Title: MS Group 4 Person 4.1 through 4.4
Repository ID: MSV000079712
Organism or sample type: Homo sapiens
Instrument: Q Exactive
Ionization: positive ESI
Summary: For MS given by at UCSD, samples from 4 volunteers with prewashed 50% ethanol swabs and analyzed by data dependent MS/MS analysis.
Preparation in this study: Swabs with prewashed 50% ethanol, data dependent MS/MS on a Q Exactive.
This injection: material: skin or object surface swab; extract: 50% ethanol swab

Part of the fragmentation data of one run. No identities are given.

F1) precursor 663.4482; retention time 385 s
81.071  4; 85.077  6; 87.045  3; 89.061  3; 109.102  3; 112.088  4; 117.093  4; 133.087  4; 269.251  4; 327.077  18; 383.140  43; 383.341  3; 384.151  12; 439.203  56; 440.207  18; 495.266  100; 496.269  37; 497.278  4; 551.329  69; 552.330  28; 607.390  47; 608.391  25

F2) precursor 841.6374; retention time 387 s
85.077  1; 112.088  1; 557.377  1; 585.410  1; 841.637  100

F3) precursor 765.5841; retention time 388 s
75.046  1; 81.071  1; 95.087  1; 101.072  1; 103.087  2; 131.072  1; 139.059  1; 235.126  1; 358.872  1; 460.757  1; 471.381  1; 511.365  1; 765.584  100

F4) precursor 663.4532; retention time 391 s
280.263  6; 289.104  5; 345.162  14; 346.170  3; 383.140  10; 439.203  24; 440.209  6; 495.266  63; 496.269  21; 551.329  100; 552.332  45; 553.347  5; 607.391  58; 608.394  31; 609.411  3; 663.451  55

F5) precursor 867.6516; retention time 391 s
91.925  1; 112.088  1; 583.388  1; 585.410  1; 867.652  100

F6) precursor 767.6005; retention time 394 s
91.924  1; 229.005  1; 483.337  1; 767.599  100

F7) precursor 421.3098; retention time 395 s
174.992  1; 189.008  1; 309.185  5; 310.192  1; 357.208  2; 359.216  1; 365.247  17; 366.251  5; 421.310  100

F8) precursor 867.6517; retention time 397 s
112.088  1; 585.410  2; 867.652  100

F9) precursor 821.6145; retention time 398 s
81.071  1; 85.077  1; 89.061  1; 95.087  3; 99.082  1; 109.103  1; 112.088  1; 115.077  1; 117.092  1; 121.102  1; 131.072  1; 153.115  1; 283.267  2; 313.279  1; 341.311  1; 381.702  1; 510.863  1; 537.351  1; 556.387  1; 821.611  100

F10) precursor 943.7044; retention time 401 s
574.740  1; 659.432  4; 660.447  2; 943.704  100

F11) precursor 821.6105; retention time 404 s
75.045  1; 83.087  1; 85.078  1; 87.045  1; 89.061  1; 95.087  1; 97.102  1; 109.103  1; 110.072  1; 153.115  1; 222.762  1; 283.267  1; 314.282  1; 499.660  1; 537.345  1; 597.456  1; 821.610  100

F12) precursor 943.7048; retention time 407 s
659.434  4; 660.446  1; 943.704  100

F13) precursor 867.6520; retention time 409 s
583.392  1; 585.398  3; 867.652  100

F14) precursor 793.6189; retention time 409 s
85.077  3; 89.061  1; 126.104  2; 151.100  1; 255.232  4; 283.268  2; 511.370  1; 793.615  100

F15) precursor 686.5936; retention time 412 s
75.045  15; 81.071  46; 83.087  32; 85.103  14; 95.087  51; 97.103  33; 109.103  35; 111.082  10; 111.118  16; 121.103  30; 123.119  22; 131.072  14; 135.119  25; 137.134  15; 149.135  9; 219.214  17; 237.221  22; 311.258  62; 312.261  14; 313.273  12; 339.289  9; 341.305  100; 342.308  23; 385.303  8; 415.341  27; 577.518  13; 651.554  43; 652.560  19

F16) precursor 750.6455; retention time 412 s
81.071  5; 85.103  7; 89.060  11; 95.087  4; 109.103  4; 110.073  6; 133.087  4; 241.220  6; 255.207  6; 255.232  100; 256.235  20; 269.251  6; 283.234  3; 283.263  72; 284.266  14

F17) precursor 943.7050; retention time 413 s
659.434  4; 660.439  1; 943.704  100

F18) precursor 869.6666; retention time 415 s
126.103  5; 585.398  3; 586.411  1; 869.666  100

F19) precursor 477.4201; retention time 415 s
81.071  10; 93.071  3; 95.087  3; 107.087  3; 122.085  3; 123.093  9; 124.100  3; 137.107  65; 138.117  3; 177.140  3; 191.157  15; 192.163  4; 193.171  3; 203.154  54; 204.161  9; 205.170  34; 206.176  3; 259.216  18; 273.234  12; 327.281  3; 329.297  3; 341.295  15; 348.185  3; 395.346  3; 409.357  26; 410.369  7; 463.410  4; 477.420  100

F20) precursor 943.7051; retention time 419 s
659.431  4; 660.442  2; 943.705  100

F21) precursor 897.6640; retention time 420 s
85.077  1; 89.061  1; 112.089  1; 126.104  2; 128.083  2; 153.115  4; 191.022  1; 255.235  2; 269.251  2; 283.267  4; 284.270  1; 330.878  1; 358.706  1; 401.137  1; 897.663  100

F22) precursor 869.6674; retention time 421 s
126.104  1; 585.396  4; 586.412  1; 869.667  100

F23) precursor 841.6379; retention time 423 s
75.045  1; 87.045  1; 95.087  1; 97.066  1; 97.077  1; 98.072  1; 99.093  1; 115.077  1; 117.092  1; 136.956  1; 180.817  1; 205.018  1; 557.368  7; 558.374  1; 585.406  3; 632.472  1; 841.636  100

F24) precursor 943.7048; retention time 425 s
659.433  3; 660.450  1; 943.705  100

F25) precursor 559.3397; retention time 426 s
95.050  5; 127.023  5; 128.923  5; 149.096  5; 183.086  4; 204.954  8; 222.965  67; 223.968  6; 224.961  5; 261.021  4; 278.985  3; 279.027  100; 280.030  13; 281.029  7; 335.089  17

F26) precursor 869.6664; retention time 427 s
126.103  2; 585.398  3; 586.414  1; 869.667  100

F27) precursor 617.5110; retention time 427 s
85.102  2; 86.087  1; 89.061  5; 95.087  1; 109.102  1; 121.066  1; 126.104  1; 133.087  4; 184.982  1; 241.220  4; 247.210  1; 255.232  11; 269.247  8; 283.240  1; 283.267  7; 286.777  1; 291.236  4; 311.296  1; 325.312  2; 617.511  100

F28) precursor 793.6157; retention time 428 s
85.077  2; 793.615  100

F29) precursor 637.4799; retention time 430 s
81.071  5; 95.087  11; 109.102  4; 121.102  4; 177.130  15; 191.108  5; 219.105  12; 233.190  59; 234.197  9; 237.115  10; 273.187  5; 293.156  5; 295.170  21; 325.315  5; 339.294  11; 349.216  24; 377.217  6; 395.229  11; 405.304  13; 433.281  13; 451.291  15; 452.292  4; 563.409  25; 564.422  15; 581.427  8; 619.472  100; 620.476  58; 621.486  5

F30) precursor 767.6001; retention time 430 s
483.331  1; 767.600  100

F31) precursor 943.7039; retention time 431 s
659.436  3; 660.454  1; 943.704  100

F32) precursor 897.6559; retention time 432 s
85.077  1; 89.061  2; 110.862  1; 111.093  1; 112.088  1; 117.093  1; 126.104  4; 128.083  2; 151.099  2; 153.116  4; 255.232  19; 256.235  7; 269.248  9; 270.255  4; 283.268  5; 284.269  2; 321.206  1; 545.648  1; 613.403  2; 615.049  1; 897.662  100

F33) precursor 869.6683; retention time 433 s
126.104  1; 585.397  3; 586.398  1; 869.667  100

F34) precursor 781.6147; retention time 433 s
120.845  1; 162.141  1; 213.009  1; 227.026  1; 229.004  3; 313.054  1; 334.694  1; 388.215  1; 425.125  1; 531.416  1; 601.497  4; 781.615  100

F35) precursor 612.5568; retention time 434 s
81.071  10; 83.086  4; 85.102  4; 95.086  13; 97.103  9; 109.103  9; 127.113  7; 295.262  13; 297.279  74; 298.284  14; 311.258  68; 312.262  12; 323.300  8; 325.274  5; 325.310  100; 326.314  18; 339.289  40; 340.299  10

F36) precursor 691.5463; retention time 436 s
208.891  2; 226.899  1; 239.943  1; 283.268  5; 284.275  1; 675.605  2; 691.547  100

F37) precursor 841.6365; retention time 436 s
75.045  2; 87.045  1; 97.077  1; 103.077  1; 128.095  1; 131.072  3; 301.129  2; 303.144  2; 315.074  1; 326.961  1; 340.905  1; 347.657  1; 356.274  1; 539.113  1; 557.368  10; 558.378  6; 585.396  16; 586.411  3; 627.550  1; 825.251  1; 841.636  100

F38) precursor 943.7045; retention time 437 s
659.434  4; 660.436  2; 943.704  100

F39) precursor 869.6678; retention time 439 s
585.396  3; 586.400  1; 869.668  100

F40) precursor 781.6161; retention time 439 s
99.957  1; 112.088  1; 129.102  1; 227.026  1; 229.006  2; 255.005  1; 361.877  1; 531.413  1; 601.499  1; 656.339  1; 781.615  100

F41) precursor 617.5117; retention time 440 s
81.071  1; 85.103  1; 89.061  4; 121.066  1; 133.087  2; 241.219  2; 255.231  33; 256.237  2; 269.252  4; 283.234  2; 283.263  34; 284.271  3; 291.234  1; 297.281  1; 323.299  1; 505.105  1; 617.511  100

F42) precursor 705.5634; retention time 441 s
85.103  1; 87.045  2; 112.088  10; 133.086  1; 160.846  1; 227.972  1; 255.232  1; 383.150  1; 439.208  2; 495.264  7; 551.338  4; 607.394  2; 663.463  4; 705.564  100

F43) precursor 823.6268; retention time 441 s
93.900  1; 277.853  1; 281.332  1; 340.115  1; 431.947  1; 466.717  1; 689.998  1; 715.485  1; 823.626  100

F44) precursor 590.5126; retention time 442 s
119.087  5; 147.118  8; 161.135  8; 173.135  5; 175.150  5; 297.247  5; 297.279  100; 298.282  25; 299.242  7; 317.247  35; 318.251  13

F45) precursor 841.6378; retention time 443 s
75.045  1; 83.087  1; 87.045  1; 95.087  1; 109.103  1; 115.077  1; 117.093  1; 131.072  1; 139.966  1; 283.042  1; 301.130  3; 303.146  4; 459.395  1; 487.111  1; 557.367  17; 558.369  6; 585.396  16; 586.399  6; 841.637  100

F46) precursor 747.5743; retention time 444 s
81.071  1; 85.077  4; 87.093  2; 95.087  2; 246.929  1; 309.284  3; 310.285  1; 586.846  1; 747.574  100

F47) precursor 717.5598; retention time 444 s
83.087  2; 99.917  1; 117.092  1; 228.122  1; 270.933  1; 314.695  2; 362.887  1; 464.498  1; 521.324  1; 552.772  2; 717.563  100

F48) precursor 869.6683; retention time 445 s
585.396  3; 586.399  1; 869.667  100

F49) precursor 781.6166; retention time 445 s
229.004  1; 497.348  1; 531.413  1; 601.496  1; 781.615  100

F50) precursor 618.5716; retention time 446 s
89.060  7; 255.232  77; 256.235  14; 269.247  6; 283.263  100; 284.266  22; 311.294  3

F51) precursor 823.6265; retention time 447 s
132.823  1; 274.750  1; 317.174  1; 319.693  1; 567.395  1; 613.833  1; 660.866  1; 713.789  1; 823.626  100
